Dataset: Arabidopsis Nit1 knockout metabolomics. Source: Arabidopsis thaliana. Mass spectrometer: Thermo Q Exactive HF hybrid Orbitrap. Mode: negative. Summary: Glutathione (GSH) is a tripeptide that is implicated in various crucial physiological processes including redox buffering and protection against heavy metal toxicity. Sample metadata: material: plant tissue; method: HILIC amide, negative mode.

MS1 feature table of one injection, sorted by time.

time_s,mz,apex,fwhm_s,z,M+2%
461,302.073,2.4e6,2,-,-
461,162.040,2.3e6,2,-,-
461,177.040,2.2e6,4,1,-
461,245.043,1.6e6,2,-,-
461,234.023,1.4e6,5,-,-
461,389.130,1.0e6,2,-,-
461,467.167,9.6e5,3,1,-
461,395.096,5.6e5,2,-,-
461,403.052,5.2e5,4,-,-
461,247.040,4.8e5,2,-,-
461,316.088,4.2e5,2,-,-
461,159.029,3.8e5,4,-,-
461,253.093,3.6e5,2,-,-
461,238.020,2.5e5,3,-,-
461,299.098,8.2e5,7,-,-
462,201.087,3.3e5,2,-,-
462,89.023,3.2e6,4,-,-
462,105.018,1.8e6,5,-,-
462,101.023,1.6e6,3,-,-
462,267.055,1.3e6,6,1,-
462,382.101,9.1e5,2,1,-
462,373.099,3.3e5,2,-,-
463,217.992,1.5e6,17,-,-
463,309.119,1.3e6,5,1,-
463,132.066,1.1e6,3,1,-
463,128.959,2.6e5,23,-,-
464,289.018,7.2e5,7,-,-
465,203.067,4.6e5,2,-,-
465,71.013,1.1e6,3,-,-
465,133.007,7.6e5,6,-,-
465,154.998,6.3e5,5,1,-
465,260.024,5.9e5,2,1,-
465,103.002,5.8e5,4,-,-
465,215.019,4.4e5,4,1,-
465,277.020,2.7e5,4,-,-
466,304.068,4.6e5,2,-,-
467,147.029,1.6e6,3,-,-
467,103.002,6.9e5,4,-,-
467,88.039,5.9e5,1,-,-
467,75.007,5.2e5,2,-,-
467,119.034,3.2e6,4,1,2
467,205.035,2.5e6,4,1,1
467,349.089,3.8e5,1,-,-
467,380.084,3.2e5,2,1,-
469,134.016,4.0e6,2,-,-
469,147.029,1.4e6,2,-,-
469,252.055,4.0e5,2,-,-
469,132.986,6.3e5,3,-,-
469,162.022,5.8e5,2,-,-
469,261.073,4.3e5,2,1,-
470,343.125,5.1e5,3,1,-
470,360.115,4.0e5,3,1,-
470,409.136,2.7e5,4,1,-
470,314.089,2.7e5,2,-,-
470,297.119,2.6e5,5,1,-
470,247.057,2.6e5,2,-,-
470,133.042,7.6e5,5,-,-
471,128.034,2.1e6,6,-,-
471,254.067,3.1e5,2,-,-
471,132.066,2.8e5,3,-,-
471,282.029,2.8e5,2,-,-
471,191.056,1.6e6,5,1,-
471,193.035,3.8e5,3,-,-
472,175.060,4.0e6,3,1,-
472,133.049,2.1e6,3,1,-
472,173.008,1.3e6,2,1,-
473,174.040,3.0e6,4,1,-
473,146.965,6.1e5,6,-,-
473,353.100,4.2e5,2,-,-
473,115.039,3.2e5,4,-,-
473,594.169,2.7e5,2,1,-
473,337.078,8.2e5,3,-,-
473,237.091,5.5e5,2,-,-
473,506.152,3.7e5,2,1,-
473,523.142,2.9e5,2,1,-
473,245.114,4.0e5,3,1,-
474,281.088,4.4e5,3,-,-
474,344.084,2.7e5,3,-,-
474,201.051,7.2e5,3,1,-
474,165.040,5.8e5,3,-,-
474,155.045,3.1e5,2,-,-
474,245.041,2.9e5,3,-,-
476,91.002,1.9e6,10,-,-
476,144.029,5.7e5,4,-,-
476,159.077,1.1e6,3,-,-
477,179.001,2.6e6,9,1,-
477,252.055,1.2e6,2,-,-
478,88.039,4.0e6,2,1,-
478,147.029,3.3e6,3,-,-
478,130.050,3.0e6,2,1,-
478,174.040,2.5e6,3,1,-
478,89.023,2.0e6,3,1,-
478,71.012,1.6e6,4,1,-
478,193.071,1.2e6,10,1,-
478,146.965,1.1e6,7,-,-
478,91.058,9.7e5,3,-,-
478,294.045,9.4e5,7,1,-
478,188.056,6.8e5,4,-,-
478,277.054,4.2e5,5,-,-
478,105.018,4.2e5,6,-,-
